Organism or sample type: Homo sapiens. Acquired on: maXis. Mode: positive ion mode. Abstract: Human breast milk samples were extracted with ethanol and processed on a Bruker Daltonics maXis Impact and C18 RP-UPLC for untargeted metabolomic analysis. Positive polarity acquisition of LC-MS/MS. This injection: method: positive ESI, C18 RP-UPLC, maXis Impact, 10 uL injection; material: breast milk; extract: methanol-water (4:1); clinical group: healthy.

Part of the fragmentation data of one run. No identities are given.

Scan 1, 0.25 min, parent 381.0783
picco 126.056: 4
picco 381.077: 100

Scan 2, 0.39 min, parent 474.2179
picco 86.097: 35
picco 105.083: 4
picco 115.087: 4
picco 127.045: 4
picco 132.065: 7
picco 132.102: 100
picco 133.102: 10
picco 134.043: 5
picco 145.048: 6
picco 163.060: 10
picco 210.112: 4
picco 263.066: 4
picco 279.033: 4
picco 280.091: 4

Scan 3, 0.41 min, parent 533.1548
picco 182.034: 23
picco 191.038: 61
picco 200.043: 34
picco 209.047: 6
picco 261.027: 8
picco 263.060: 29
picco 272.065: 48
picco 279.039: 14
picco 281.070: 27
picco 321.049: 17
picco 344.087: 11
picco 353.092: 42
picco 362.096: 100
picco 363.097: 5

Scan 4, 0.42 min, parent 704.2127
picco 145.049: 2
picco 163.060: 10
picco 325.112: 3
picco 353.091: 3
picco 362.096: 26
picco 363.098: 2
picco 365.105: 100
picco 366.108: 6

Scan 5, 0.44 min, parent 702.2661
picco 145.050: 13
picco 163.060: 46
picco 164.064: 4
picco 200.046: 3
picco 263.059: 3
picco 272.065: 6
picco 281.069: 7
picco 325.113: 15
picco 343.122: 5
picco 344.084: 4
picco 353.090: 15
picco 362.096: 100
picco 363.100: 8
picco 365.105: 12

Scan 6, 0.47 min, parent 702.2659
picco 127.039: 5
picco 145.049: 15
picco 163.060: 47
picco 191.037: 3
picco 263.060: 4
picco 272.065: 8
picco 281.070: 7
picco 325.112: 18
picco 343.123: 5
picco 344.085: 3
picco 353.090: 18
picco 362.096: 100
picco 363.099: 6
picco 365.107: 11

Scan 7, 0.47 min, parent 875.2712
picco 353.089: 5
picco 362.096: 100
picco 363.099: 9
picco 533.153: 12
picco 533.653: 2

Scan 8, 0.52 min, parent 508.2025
picco 103.055: 4
picco 108.049: 2
picco 120.081: 100
picco 121.084: 13
picco 127.043: 4
picco 131.049: 5
picco 149.059: 2
picco 166.085: 63
picco 167.090: 4
picco 200.042: 3
picco 261.026: 3
picco 280.041: 2
picco 365.108: 12

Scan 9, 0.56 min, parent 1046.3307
picco 163.060: 4
picco 325.110: 6
picco 326.121: 2
picco 343.126: 2
picco 362.097: 100
picco 363.098: 8
picco 365.105: 17
picco 366.103: 2
picco 533.154: 39
picco 533.656: 15
picco 534.152: 4
picco 534.664: 3

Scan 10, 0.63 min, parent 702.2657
picco 127.040: 5
picco 145.048: 11
picco 163.059: 36
picco 191.036: 4
picco 263.061: 3
picco 272.066: 6
picco 281.070: 7
picco 325.113: 15
picco 343.120: 3
picco 353.091: 20
picco 357.213: 3
picco 362.096: 100
picco 363.099: 3
picco 365.104: 14

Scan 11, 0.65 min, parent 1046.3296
picco 163.058: 8
picco 325.110: 8
picco 362.096: 100
picco 363.105: 5
picco 364.097: 3
picco 365.107: 31
picco 366.103: 5
picco 366.148: 3
picco 427.068: 4
picco 533.154: 45
picco 533.653: 17
picco 534.163: 10
picco 535.150: 6
picco 873.803: 4

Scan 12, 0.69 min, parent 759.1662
picco 261.030: 8
picco 279.039: 44
picco 321.047: 53
picco 322.051: 12
picco 341.028: 10
picco 417.049: 27
picco 435.060: 52
picco 436.058: 12
picco 437.055: 23
picco 483.100: 100
picco 484.100: 17
picco 603.138: 41
picco 604.155: 14
picco 613.117: 12

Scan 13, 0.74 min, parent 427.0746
picco 161.018: 12
picco 170.995: 17
picco 177.007: 23
picco 182.999: 8
picco 189.005: 11
picco 189.064: 8
picco 219.018: 16
picco 231.014: 11
picco 237.031: 12
picco 261.026: 53
picco 263.029: 8
picco 279.040: 100
picco 280.048: 9
picco 325.014: 9

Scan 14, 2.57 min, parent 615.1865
picco 108.074: 2
picco 205.052: 2
picco 279.088: 3
picco 301.070: 21
picco 302.070: 7
picco 337.105: 100
picco 338.104: 15
picco 339.096: 2
picco 353.069: 3
picco 390.951: 2
picco 401.032: 2
picco 437.480: 2

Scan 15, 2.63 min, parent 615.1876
picco 301.064: 13
picco 302.075: 5
picco 323.998: 5
picco 332.027: 5
picco 337.102: 100
picco 338.105: 24
picco 339.103: 5
picco 372.415: 5
picco 399.324: 5
picco 421.849: 5
picco 456.983: 4
picco 472.246: 6
picco 473.053: 4
picco 474.079: 5

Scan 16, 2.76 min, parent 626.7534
picco 164.077: 8
picco 331.949: 8
picco 350.985: 9
picco 383.927: 10
picco 415.980: 8
picco 475.999: 12
picco 477.993: 8
picco 511.790: 10
picco 530.041: 10
picco 542.008: 11
picco 623.032: 19
picco 623.101: 9
picco 624.030: 100
picco 625.031: 11

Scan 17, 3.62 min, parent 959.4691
picco 183.148: 22
picco 184.154: 5
picco 189.124: 9
picco 211.144: 28
picco 212.149: 4
picco 286.176: 100
picco 287.178: 21
picco 288.180: 3
picco 385.243: 5
picco 729.352: 4
picco 858.397: 5
picco 858.658: 5
picco 858.901: 7
picco 859.148: 3

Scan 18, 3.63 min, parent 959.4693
picco 171.112: 2
picco 183.149: 20
picco 184.153: 3
picco 189.120: 8
picco 211.145: 18
picco 212.144: 5
picco 286.175: 100
picco 287.181: 15
picco 385.238: 4
picco 729.345: 4
picco 788.133: 2
picco 858.400: 2
picco 858.901: 4
picco 859.405: 3

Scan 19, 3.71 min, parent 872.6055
picco 86.097: 10
picco 129.101: 17
picco 157.132: 59
picco 183.149: 46
picco 184.154: 10
picco 185.125: 8
picco 189.124: 13
picco 211.144: 50
picco 228.168: 10
picco 244.091: 15
picco 286.175: 100
picco 287.176: 13
picco 313.188: 8
picco 385.242: 8

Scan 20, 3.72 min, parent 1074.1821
picco 138.059: 3
picco 183.149: 20
picco 183.182: 4
picco 189.121: 5
picco 211.143: 18
picco 212.146: 4
picco 286.174: 100
picco 287.178: 11
picco 385.245: 9
picco 897.081: 4
picco 902.730: 4
picco 939.757: 7
picco 979.127: 8
picco 979.442: 4

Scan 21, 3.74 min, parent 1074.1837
picco 183.149: 18
picco 211.144: 31
picco 217.078: 5
picco 284.168: 5
picco 286.176: 100
picco 287.178: 26
picco 385.244: 8
picco 896.440: 5
picco 902.391: 8
picco 940.084: 8
picco 946.092: 5
picco 978.793: 7
picco 979.125: 6
picco 979.460: 7

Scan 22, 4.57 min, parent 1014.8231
picco 169.132: 92
picco 183.149: 39
picco 197.129: 59
picco 211.145: 35
picco 280.169: 42
picco 325.187: 100
picco 396.223: 55
picco 426.234: 38
picco 448.228: 39
picco 509.309: 46
picco 622.394: 36
picco 862.479: 55
picco 863.482: 48
picco 973.539: 34

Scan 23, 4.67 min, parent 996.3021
picco 183.150: 54
picco 198.126: 32
picco 211.143: 71
picco 226.118: 100
picco 245.127: 26
picco 268.163: 47
picco 318.144: 22
picco 340.161: 35
picco 367.230: 29
picco 410.238: 48
picco 473.237: 40
picco 480.313: 22
picco 578.296: 27
picco 677.391: 23

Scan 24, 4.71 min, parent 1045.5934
picco 136.075: 36
picco 183.149: 40
picco 211.143: 62
picco 226.118: 100
picco 233.127: 26
picco 245.128: 42
picco 268.164: 30
picco 340.164: 38
picco 367.235: 30
picco 410.237: 44
picco 453.241: 27
picco 473.237: 36
picco 566.325: 26
picco 924.992: 26

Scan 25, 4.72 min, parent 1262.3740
picco 183.148: 36
picco 211.143: 49
picco 226.117: 100
picco 268.165: 55
picco 318.141: 33
picco 340.168: 36
picco 367.233: 54
picco 410.240: 58
picco 453.243: 44
picco 473.239: 45
picco 566.329: 32
picco 1071.555: 65
picco 1072.063: 74
picco 1072.559: 45

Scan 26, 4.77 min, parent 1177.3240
picco 183.147: 58
picco 211.144: 64
picco 226.117: 100
picco 245.127: 44
picco 268.164: 58
picco 318.143: 46
picco 367.233: 63
picco 410.238: 70
picco 453.247: 56
picco 473.236: 47
picco 566.329: 60
picco 1071.562: 63
picco 1072.060: 84
picco 1072.557: 51

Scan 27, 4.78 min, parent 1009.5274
picco 183.149: 45
picco 211.144: 42
picco 226.118: 100
picco 233.128: 38
picco 245.131: 42
picco 268.166: 38
picco 282.179: 30
picco 340.158: 39
picco 367.236: 43
picco 410.238: 52
picco 465.209: 30
picco 473.241: 38
picco 584.311: 35
picco 584.812: 30

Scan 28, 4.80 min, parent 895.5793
picco 136.075: 31
picco 183.148: 47
picco 211.144: 45
picco 217.132: 25
picco 226.118: 100
picco 244.164: 28
picco 245.127: 29
picco 268.165: 39
picco 340.167: 39
picco 367.232: 27
picco 410.237: 29
picco 453.244: 25
picco 473.243: 27
picco 584.308: 24

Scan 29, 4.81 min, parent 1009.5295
picco 183.150: 49
picco 211.143: 48
picco 217.133: 25
picco 226.118: 100
picco 244.166: 25
picco 245.128: 23
picco 268.169: 25
picco 340.163: 30
picco 344.194: 23
picco 410.241: 28
picco 473.238: 28
picco 578.298: 24
picco 584.309: 30
picco 584.808: 26

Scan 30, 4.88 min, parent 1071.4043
picco 136.074: 26
picco 169.097: 39
picco 183.149: 43
picco 211.143: 65
picco 226.118: 100
picco 244.167: 54
picco 245.130: 42
picco 261.121: 32
picco 268.167: 28
picco 324.228: 27
picco 340.168: 31
picco 473.240: 34
picco 584.306: 40
picco 942.496: 44

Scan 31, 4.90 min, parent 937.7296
picco 136.077: 26
picco 169.097: 29
picco 183.148: 100
picco 211.144: 48
picco 217.132: 24
picco 226.119: 86
picco 227.110: 30
picco 244.163: 39
picco 245.127: 30
picco 268.161: 24
picco 324.232: 22
picco 340.164: 27
picco 453.239: 23
picco 584.311: 24

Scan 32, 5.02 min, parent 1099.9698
picco 115.086: 15
picco 136.076: 19
picco 183.148: 44
picco 198.126: 15
picco 211.144: 37
picco 226.119: 100
picco 323.171: 29
picco 324.227: 16
picco 327.165: 17
picco 436.255: 23
picco 453.241: 16
picco 511.290: 15
picco 598.302: 18
picco 624.368: 16

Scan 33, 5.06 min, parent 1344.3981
picco 183.148: 29
picco 198.122: 28
picco 211.146: 49
picco 212.144: 24
picco 226.118: 100
picco 227.115: 22
picco 268.161: 37
picco 367.233: 33
picco 422.238: 22
picco 436.254: 59
picco 453.245: 31
picco 511.291: 24
picco 624.365: 29
picco 697.370: 27

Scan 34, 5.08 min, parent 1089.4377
picco 110.071: 25
picco 136.074: 20
picco 183.150: 57
picco 198.125: 31
picco 211.142: 56
picco 226.118: 100
picco 323.171: 29
picco 327.165: 24
picco 339.201: 28
picco 354.179: 21
picco 367.234: 23
picco 410.237: 23
picco 436.252: 41
picco 572.323: 20

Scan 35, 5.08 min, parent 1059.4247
picco 183.148: 44
picco 197.128: 16
picco 198.125: 26
picco 211.144: 57
picco 226.118: 100
picco 282.183: 15
picco 324.230: 17
picco 340.167: 18
picco 367.231: 17
picco 410.236: 25
picco 436.256: 26
picco 453.244: 32
picco 470.243: 16
picco 511.285: 15

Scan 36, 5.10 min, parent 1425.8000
picco 183.149: 36
picco 198.124: 17
picco 211.143: 38
picco 226.117: 100
picco 323.173: 30
picco 327.166: 27
picco 436.255: 73
picco 437.255: 31
picco 511.285: 41
picco 598.301: 33
picco 624.364: 42
picco 666.360: 19
picco 697.375: 24
picco 1354.439: 18

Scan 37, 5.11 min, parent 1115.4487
picco 169.131: 20
picco 183.149: 38
picco 211.143: 29
picco 226.118: 100
picco 245.130: 14
picco 268.132: 17
picco 268.163: 15
picco 309.156: 16
picco 323.173: 23
picco 354.178: 19
picco 436.254: 35
picco 511.290: 17
picco 624.373: 17
picco 776.470: 15

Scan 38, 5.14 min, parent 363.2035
picco 71.953: 6
picco 183.071: 18
picco 201.000: 6
picco 201.078: 8
picco 202.076: 7
picco 219.089: 29
picco 231.051: 5
picco 237.099: 100
picco 238.102: 12
picco 253.071: 7
picco 254.061: 6
picco 255.111: 22
picco 290.930: 6
picco 292.945: 6

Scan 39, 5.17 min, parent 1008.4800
picco 169.133: 18
picco 183.149: 35
picco 211.143: 58
picco 217.134: 13
picco 226.119: 100
picco 245.127: 13
picco 323.169: 19
picco 327.165: 18
picco 340.161: 14
picco 354.177: 17
picco 436.256: 22
picco 453.240: 19
picco 507.235: 17
picco 624.371: 21

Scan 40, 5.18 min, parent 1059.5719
picco 115.088: 23
picco 136.075: 17
picco 183.150: 48
picco 198.121: 19
picco 211.143: 35
picco 217.133: 18
picco 226.118: 100
picco 268.164: 19
picco 282.182: 18
picco 323.172: 17
picco 342.179: 16
picco 436.254: 22
picco 566.327: 19
picco 624.376: 22

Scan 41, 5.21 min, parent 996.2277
picco 183.149: 46
picco 211.144: 47
picco 226.118: 100
picco 268.128: 47
picco 286.141: 26
picco 323.173: 28
picco 354.178: 25
picco 381.213: 22
picco 399.228: 23
picco 436.252: 18
picco 511.287: 20
picco 624.369: 32
picco 697.371: 22
picco 862.477: 21

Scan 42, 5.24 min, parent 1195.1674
picco 183.147: 49
picco 211.143: 53
picco 226.117: 100
picco 227.120: 29
picco 268.131: 43
picco 286.143: 49
picco 323.169: 29
picco 381.210: 66
picco 399.219: 66
picco 436.252: 37
picco 511.291: 28
picco 784.941: 29
picco 946.542: 28
picco 1059.623: 41

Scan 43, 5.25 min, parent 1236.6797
picco 183.148: 38
picco 226.118: 100
picco 227.120: 20
picco 286.135: 30
picco 323.166: 25
picco 341.181: 91
picco 342.187: 19
picco 371.229: 27
picco 399.216: 21
picco 511.292: 29
picco 624.366: 17
picco 887.472: 20
picco 905.486: 20
picco 1059.615: 29

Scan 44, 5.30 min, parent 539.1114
picco 184.077: 17
picco 223.049: 6
picco 272.968: 6
picco 333.943: 6
picco 374.077: 9
picco 423.083: 6
picco 446.655: 6
picco 455.274: 7
picco 480.098: 21
picco 482.106: 9
picco 509.106: 6
picco 518.332: 8
picco 537.090: 7
picco 539.111: 100

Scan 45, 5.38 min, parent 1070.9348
picco 115.084: 25
picco 181.095: 30
picco 183.146: 75
picco 211.144: 71
picco 226.118: 100
picco 257.125: 27
picco 309.154: 25
picco 323.169: 44
picco 324.219: 29
picco 327.170: 32
picco 436.256: 30
picco 470.247: 38
picco 511.293: 36
picco 624.375: 31

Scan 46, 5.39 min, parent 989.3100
picco 183.148: 54
picco 198.123: 24
picco 211.142: 48
picco 226.118: 100
picco 227.120: 25
picco 323.170: 39
picco 354.177: 24
picco 365.204: 20
picco 436.249: 35
picco 448.236: 22
picco 507.219: 28
picco 511.292: 20
picco 598.295: 20
picco 624.371: 25

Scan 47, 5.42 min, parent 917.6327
picco 183.148: 78
picco 211.145: 54
picco 217.130: 27
picco 226.121: 100
picco 245.125: 22
picco 323.176: 41
picco 354.175: 27
picco 388.162: 22
picco 436.250: 27
picco 511.299: 40
picco 584.337: 23
picco 624.374: 25
picco 660.877: 22
picco 862.474: 22

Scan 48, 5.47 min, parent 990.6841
picco 183.149: 47
picco 198.121: 19
picco 205.119: 23
picco 211.141: 39
picco 217.134: 23
picco 226.118: 100
picco 227.129: 18
picco 260.110: 18
picco 323.164: 21
picco 327.168: 28
picco 354.174: 29
picco 507.231: 20
picco 511.291: 24
picco 697.363: 23

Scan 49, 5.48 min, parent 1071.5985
picco 136.077: 31
picco 183.148: 71
picco 198.126: 25
picco 211.140: 32
picco 226.118: 100
picco 323.172: 23
picco 325.190: 20
picco 340.200: 16
picco 354.194: 17
picco 414.228: 20
picco 436.252: 19
picco 511.301: 29
picco 753.445: 21
picco 902.990: 17

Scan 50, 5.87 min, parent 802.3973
picco 184.074: 13
picco 197.131: 10
picco 220.038: 43
picco 250.045: 7
picco 337.270: 100
picco 338.285: 12
picco 339.275: 8
picco 437.189: 7
picco 478.291: 6
picco 483.974: 6
picco 489.151: 7
picco 497.817: 7
picco 556.311: 8
picco 557.300: 6

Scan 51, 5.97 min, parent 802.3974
picco 140.066: 6
picco 152.069: 11
picco 170.081: 7
picco 220.037: 16
picco 294.068: 6
picco 337.274: 100
picco 338.276: 19
picco 478.289: 6
picco 538.294: 25
picco 556.303: 89
picco 557.305: 19
picco 586.319: 12
picco 604.320: 7
picco 802.408: 6

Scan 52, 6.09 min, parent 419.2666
picco 211.100: 12
picco 229.109: 20
picco 230.113: 2
picco 247.121: 65
picco 248.124: 5
picco 265.132: 100
picco 266.135: 10
picco 283.144: 9
picco 284.148: 3
picco 401.255: 3
picco 419.269: 4

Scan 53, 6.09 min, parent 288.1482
picco 84.958: 3
picco 104.068: 3
picco 179.060: 3
picco 211.101: 18
picco 214.160: 3
picco 229.111: 31
picco 247.120: 85
picco 247.237: 4
picco 247.312: 3
picco 248.127: 9
picco 265.130: 100
picco 266.137: 14
picco 267.134: 5
picco 283.143: 14

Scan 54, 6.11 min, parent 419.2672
picco 211.100: 15
picco 212.101: 3
picco 229.111: 22
picco 247.121: 57
picco 248.125: 5
picco 265.132: 100
picco 266.136: 7
picco 283.143: 11
picco 419.266: 4

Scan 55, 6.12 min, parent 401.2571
picco 211.101: 13
picco 212.108: 2
picco 229.110: 11
picco 230.111: 3
picco 247.082: 3
picco 247.121: 59
picco 248.122: 10
picco 249.154: 5
picco 265.131: 100
picco 266.135: 15
picco 283.142: 10
picco 399.305: 2

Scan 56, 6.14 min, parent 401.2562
picco 123.010: 3
picco 211.099: 17
picco 229.110: 19
picco 247.088: 4
picco 247.119: 68
picco 247.214: 3
picco 248.128: 5
picco 249.159: 9
picco 250.162: 4
picco 265.132: 100
picco 266.135: 12
picco 267.156: 3
picco 283.145: 4
picco 287.172: 4

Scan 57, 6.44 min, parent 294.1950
picco 95.085: 13
picco 125.004: 8
picco 131.002: 27
picco 149.011: 26
picco 167.021: 28
picco 203.145: 6
picco 223.050: 18
picco 239.130: 16
picco 257.141: 30
picco 257.175: 6
picco 258.146: 6
picco 275.152: 100
picco 275.199: 7
picco 276.154: 19

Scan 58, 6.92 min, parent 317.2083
picco 130.999: 4
picco 149.059: 6
picco 153.015: 4
picco 239.132: 42
picco 240.137: 4
picco 257.141: 31
picco 258.141: 5
picco 274.117: 5
picco 275.152: 100
picco 276.156: 18
picco 277.150: 7
picco 293.163: 47
picco 311.177: 7
picco 317.208: 5

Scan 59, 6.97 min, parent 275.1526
picco 110.976: 3
picco 139.008: 2
picco 146.995: 2
picco 163.047: 1
picco 183.078: 2
picco 191.134: 1
picco 206.074: 2
picco 219.175: 1
picco 239.132: 18
picco 240.134: 5
picco 257.141: 30
picco 258.147: 2
picco 273.160: 2
picco 275.152: 100

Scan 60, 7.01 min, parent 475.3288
picco 239.133: 15
picco 240.137: 5
picco 253.005: 2
picco 257.140: 26
picco 258.142: 3
picco 275.153: 100
picco 276.157: 8
picco 293.161: 35
picco 294.167: 6
picco 295.159: 3
picco 311.168: 6
picco 318.990: 3
picco 369.205: 2
picco 457.322: 4
